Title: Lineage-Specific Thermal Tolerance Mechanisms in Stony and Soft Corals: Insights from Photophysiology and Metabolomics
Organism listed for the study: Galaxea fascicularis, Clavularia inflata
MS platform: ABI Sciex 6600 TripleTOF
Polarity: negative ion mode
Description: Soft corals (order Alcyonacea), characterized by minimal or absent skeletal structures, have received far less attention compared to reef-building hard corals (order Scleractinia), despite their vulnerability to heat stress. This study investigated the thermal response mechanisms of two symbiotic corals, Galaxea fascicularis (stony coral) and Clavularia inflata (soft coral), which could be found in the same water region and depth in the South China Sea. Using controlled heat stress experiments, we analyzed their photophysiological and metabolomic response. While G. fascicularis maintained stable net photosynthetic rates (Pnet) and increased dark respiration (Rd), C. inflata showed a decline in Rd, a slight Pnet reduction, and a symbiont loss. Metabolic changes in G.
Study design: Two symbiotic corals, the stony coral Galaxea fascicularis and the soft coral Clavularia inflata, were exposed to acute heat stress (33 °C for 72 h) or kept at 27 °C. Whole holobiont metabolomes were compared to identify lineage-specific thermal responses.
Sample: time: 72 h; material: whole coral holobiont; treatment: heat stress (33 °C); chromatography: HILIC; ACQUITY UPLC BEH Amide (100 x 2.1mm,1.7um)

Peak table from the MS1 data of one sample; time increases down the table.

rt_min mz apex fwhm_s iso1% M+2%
1.31 274.003 2.3e6 21 - -
1.31 762.455 1.9e6 7 - -
1.31 727.556 1.8e6 13 - -
1.31 1067.541 1.5e6 9 - -
1.31 930.610 1.1e6 13 - -
1.31 626.327 1.0e6 12 - -
1.31 263.165 9.0e5 17 - -
1.31 123.975 7.0e5 5 - -
1.31 101.983 6.6e5 10 - -
1.31 223.995 6.6e5 6 - -
1.31 357.101 6.2e5 4 - -
1.32 85.054 4.6e6 13 - -
1.32 221.118 2.3e6 9 - -
1.32 436.274 2.3e6 13 - -
1.32 579.285 1.6e6 7 - -
1.32 271.228 1.2e6 11 - -
1.32 129.989 1.0e6 32 - -
1.32 881.509 8.7e5 15 - -
1.32 181.016 8.4e5 36 - -
1.32 112.040 6.8e5 30 - -
1.33 757.503 6.0e6 13 42 14
1.33 96.009 4.9e6 16 - -
1.33 170.997 2.3e6 8 - -
1.33 134.895 2.0e6 17 - -
1.33 461.290 1.8e6 11 - -
1.33 623.413 1.7e6 11 - -
1.33 611.412 1.6e6 9 - -
1.33 920.651 1.2e6 5 - -
1.33 136.892 9.7e5 13 - -
1.33 176.010 9.3e5 6 - -
1.33 363.254 8.3e5 3 - -
1.33 197.058 7.6e5 25 - -
1.33 85.277 5.6e5 6 - -
1.34 165.092 2.0e6 7 - -
1.34 148.040 2.0e6 9 - -
1.34 187.025 1.8e6 12 - -
1.34 751.468 1.7e6 11 - -
1.34 193.000 1.7e6 15 - -
1.34 166.051 1.4e6 12 - -
1.34 596.394 1.2e6 12 - -
